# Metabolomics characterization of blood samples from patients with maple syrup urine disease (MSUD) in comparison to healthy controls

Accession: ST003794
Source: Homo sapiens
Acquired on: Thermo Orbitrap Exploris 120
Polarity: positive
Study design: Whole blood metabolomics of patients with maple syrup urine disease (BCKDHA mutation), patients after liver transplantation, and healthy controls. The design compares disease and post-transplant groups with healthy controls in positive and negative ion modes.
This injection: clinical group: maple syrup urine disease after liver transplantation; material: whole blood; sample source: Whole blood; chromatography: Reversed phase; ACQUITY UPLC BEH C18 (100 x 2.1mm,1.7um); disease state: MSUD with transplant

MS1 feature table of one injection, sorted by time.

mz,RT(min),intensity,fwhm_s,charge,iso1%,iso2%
516.728,0.47,9.9e5,1,-,-,-
402.817,0.47,9.9e5,2,-,-,-
348.806,0.47,9.7e5,2,-,-,-
552.768,0.47,9.1e5,1,-,-,-
384.845,0.47,8.6e5,2,-,-,-
584.715,0.47,6.8e5,1,-,-,-
518.726,0.47,6.6e5,1,-,-,-
644.672,0.47,5.9e5,1,-,-,-
223.025,0.47,5.8e5,2,-,-,-
470.804,0.47,5.7e5,1,-,-,-
554.766,0.47,5.3e5,1,-,-,-
586.714,0.47,5.3e5,1,-,-,-
694.687,0.47,5.2e5,1,-,-,-
712.660,0.47,5.1e5,1,-,-,-
642.675,0.47,5.0e5,1,-,-,-
452.833,0.47,4.7e5,1,-,-,-
626.701,0.47,4.3e5,1,-,-,-
710.662,0.47,4.1e5,1,-,-,-
696.684,0.47,3.4e5,2,-,-,-
658.649,0.47,2.8e5,1,-,-,-
612.722,0.47,2.8e5,2,-,-,-
538.792,0.47,2.7e5,1,-,-,-
492.723,0.47,1.6e6,1,-,-,-
212.852,0.47,1.5e6,4,-,-,-
490.726,0.47,1.4e6,1,-,-,-
474.752,0.47,1.4e6,1,-,-,-
171.053,0.47,1.3e6,2,-,-,-
234.894,0.47,8.7e5,2,-,-,-
508.697,0.47,8.3e5,1,-,-,-
460.776,0.47,7.8e5,2,-,-,-
560.711,0.47,7.7e5,1,-,-,-
506.700,0.47,7.4e5,1,-,-,-
558.713,0.47,7.1e5,1,-,-,-
542.740,0.47,6.0e5,1,-,-,-
576.685,0.47,5.9e5,1,-,-,-
544.737,0.47,5.9e5,1,-,-,-
196.857,0.47,5.6e5,2,-,-,-
284.814,0.47,5.6e5,2,-,-,-
574.687,0.47,5.4e5,1,-,-,-
316.858,0.47,5.4e5,2,-,-,-
702.631,0.47,5.3e5,1,-,-,-
185.069,0.47,5.2e5,3,-,-,-
334.829,0.47,5.1e5,2,-,-,-
718.605,0.47,4.9e5,1,-,-,-
193.035,0.47,4.8e5,3,-,-,-
350.803,0.47,4.7e5,2,-,-,-
776.564,0.47,4.7e5,1,-,-,-
628.698,0.47,4.6e5,1,-,-,-
786.593,0.47,4.6e5,1,-,-,-
386.843,0.47,4.4e5,2,-,-,-
650.617,0.47,4.1e5,1,-,-,-
686.656,0.47,4.0e5,1,-,-,-
356.748,0.47,3.8e5,2,-,-,-
728.634,0.47,3.4e5,1,-,-,-
364.780,0.47,3.4e5,1,-,-,-
252.866,0.47,3.2e5,1,-,-,-
420.789,0.47,3.1e5,1,-,-,-
660.647,0.47,2.9e5,1,-,-,-
214.850,0.47,2.8e5,3,-,-,-
366.777,0.47,2.7e5,1,-,-,-
620.667,0.47,2.7e5,1,-,-,-
684.658,0.47,2.6e5,1,-,-,-
744.612,0.47,2.5e5,1,-,-,-
462.773,0.47,2.3e5,2,-,-,-
318.855,0.47,2.3e5,2,-,-,-
338.798,0.47,1.9e5,2,-,-,-
522.673,0.47,1.9e5,1,-,-,-
408.762,0.48,1.6e6,2,-,-,-
422.738,0.48,1.5e6,2,-,-,-
424.736,0.48,1.4e6,2,-,-,-
194.033,0.48,1.3e6,2,-,-,-
476.749,0.48,1.2e6,2,-,-,-
390.791,0.48,1.2e6,2,-,-,-
466.720,0.48,1.1e6,2,-,-,-
216.015,0.48,9.8e5,2,-,-,-
392.788,0.48,9.5e5,2,-,-,-
464.723,0.48,8.6e5,2,-,-,-
231.989,0.48,8.6e5,2,-,-,-
338.777,0.48,8.0e5,2,-,-,-
458.778,0.48,8.0e5,2,-,-,-
498.668,0.48,7.4e5,2,-,-,-
340.774,0.48,7.1e5,2,-,-,-
550.682,0.48,6.8e5,1,-,-,-
322.803,0.48,6.6e5,2,-,-,-
295.103,0.48,6.0e5,1,-,-,-
564.658,0.48,5.7e5,1,-,-,-
496.671,0.48,5.5e5,1,-,-,-
634.643,0.48,5.5e5,1,-,-,-
566.656,0.48,5.5e5,1,-,-,-
468.718,0.48,5.3e5,2,-,-,-
374.817,0.48,5.3e5,1,-,-,-
400.730,0.48,4.8e5,2,-,-,-
534.709,0.48,4.7e5,1,-,-,-
548.685,0.48,4.7e5,1,-,-,-
618.670,0.48,4.7e5,1,-,-,-
692.602,0.48,4.3e5,1,-,-,-
448.749,0.48,4.3e5,2,-,-,-
708.576,0.48,4.3e5,1,-,-,-
624.614,0.48,4.0e5,1,-,-,-
532.711,0.48,3.9e5,1,-,-,-
205.155,0.48,3.8e5,2,-,-,-
306.829,0.48,3.7e5,2,-,-,-
376.814,0.48,3.7e5,2,-,-,-
438.712,0.48,3.6e5,1,-,-,-
632.646,0.48,3.6e5,1,-,-,-
626.612,0.48,3.5e5,1,-,-,-
155.079,0.48,3.3e5,2,-,-,-
245.234,0.48,3.3e5,1,-,-,-
636.641,0.48,3.3e5,1,-,-,-
308.826,0.48,3.2e5,2,-,-,-
760.588,0.48,3.2e5,1,-,-,-
616.672,0.48,3.2e5,1,-,-,-
642.586,0.48,3.1e5,1,-,-,-
582.629,0.48,3.0e5,1,-,-,-
440.709,0.48,2.9e5,1,-,-,-
216.923,0.48,2.8e5,2,-,-,-
726.549,0.48,2.7e5,1,-,-,-
666.597,0.48,2.7e5,1,-,-,-
694.599,0.48,2.5e5,1,-,-,-
676.627,0.48,2.5e5,1,-,-,-
724.551,0.48,2.5e5,1,-,-,-
199.084,0.48,2.5e5,1,-,-,-
213.207,0.48,2.1e5,2,-,-,-
652.616,0.48,2.1e5,1,-,-,-
354.772,0.48,2.0e5,1,-,-,-
482.694,0.48,1.3e6,2,-,-,-
227.116,0.48,1.2e6,1,-,-,-
212.080,0.48,1.2e6,1,-,-,-
211.142,0.48,1.0e6,1,-,-,-
480.697,0.48,9.5e5,2,-,-,-
414.707,0.48,8.9e5,2,-,-,-
213.075,0.48,8.5e5,1,-,-,-
412.710,0.48,7.6e5,2,-,-,-
178.059,0.48,6.8e5,2,-,-,-
279.129,0.48,6.0e5,1,-,-,-
450.747,0.48,5.6e5,2,-,-,-
324.800,0.48,5.6e5,2,-,-,-
488.639,0.48,5.6e5,2,-,-,-
380.762,0.48,5.4e5,2,-,-,-
484.692,0.48,5.2e5,2,-,-,-
540.653,0.48,4.7e5,2,-,-,-
151.951,0.48,4.7e5,2,-,-,-
416.704,0.48,4.6e5,2,-,-,-
500.666,0.48,4.0e5,1,-,-,-
354.751,0.48,3.9e5,2,-,-,-
556.627,0.48,3.9e5,1,-,-,-
222.868,0.48,3.9e5,2,-,-,-
490.637,0.48,3.8e5,1,-,-,-
152.068,0.48,3.8e5,1,-,-,-
135.977,0.48,3.6e5,1,-,-,-
608.641,0.48,3.5e5,1,-,-,-
227.223,0.48,3.4e5,1,-,-,-
542.651,0.48,3.3e5,1,-,-,-
568.653,0.48,3.2e5,1,-,-,-
710.574,0.48,3.1e5,1,-,-,-
698.547,0.48,3.1e5,1,-,-,-
384.756,0.48,3.1e5,1,-,-,-
80.948,0.48,3.0e5,3,-,-,-
552.680,0.48,3.0e5,1,-,-,-
640.588,0.48,2.9e5,1,-,-,-
442.192,0.48,2.8e5,5,-,-,-
452.744,0.48,2.7e5,1,-,-,-
538.656,0.48,2.7e5,1,-,-,-
750.560,0.48,2.7e5,1,-,-,-
558.624,0.48,2.6e5,1,-,-,-
700.545,0.48,2.6e5,1,-,-,-
610.638,0.48,2.5e5,1,-,-,-
287.926,0.48,2.4e5,1,-,-,-
200.041,0.48,2.4e5,1,-,-,-
554.630,0.48,2.3e5,1,-,-,-
348.717,0.48,2.3e5,1,-,-,-
257.234,0.48,2.3e5,1,-,-,-
366.785,0.48,2.2e5,1,-,-,-
536.706,0.48,2.2e5,1,-,-,-
244.011,0.48,2.2e5,1,-,-,-
260.808,0.48,2.1e5,1,-,-,-
198.854,0.48,2.0e5,2,-,-,-
782.509,0.48,1.8e5,1,-,-,-
285.895,0.48,1.7e5,1,-,-,-
238.842,0.48,1.4e6,2,-,-,-
222.029,0.48,1.3e6,2,-,-,-
120.102,0.48,1.2e6,2,-,-,-
240.839,0.48,1.2e6,2,-,-,-
398.733,0.48,1.1e6,2,-,-,-
396.736,0.48,1.1e6,2,-,-,-
220.106,0.48,9.8e5,1,-,-,-
364.053,0.48,9.0e5,1,-,-,-
472.666,0.48,8.7e5,1,-,-,-
181.962,0.48,7.4e5,2,-,-,-
456.692,0.48,7.0e5,1,-,-,-
382.759,0.48,6.9e5,2,-,-,-
474.663,0.48,6.4e5,1,-,-,-
458.689,0.48,5.3e5,1,-,-,-
165.967,0.48,4.9e5,1,-,-,-
470.668,0.48,4.9e5,1,-,-,-
196.106,0.48,4.6e5,1,-,-,-
346.719,0.48,4.6e5,2,-,-,-
206.055,0.48,4.5e5,2,-,-,-
454.694,0.48,4.5e5,1,-,-,-
208.048,0.48,4.5e5,2,-,-,-
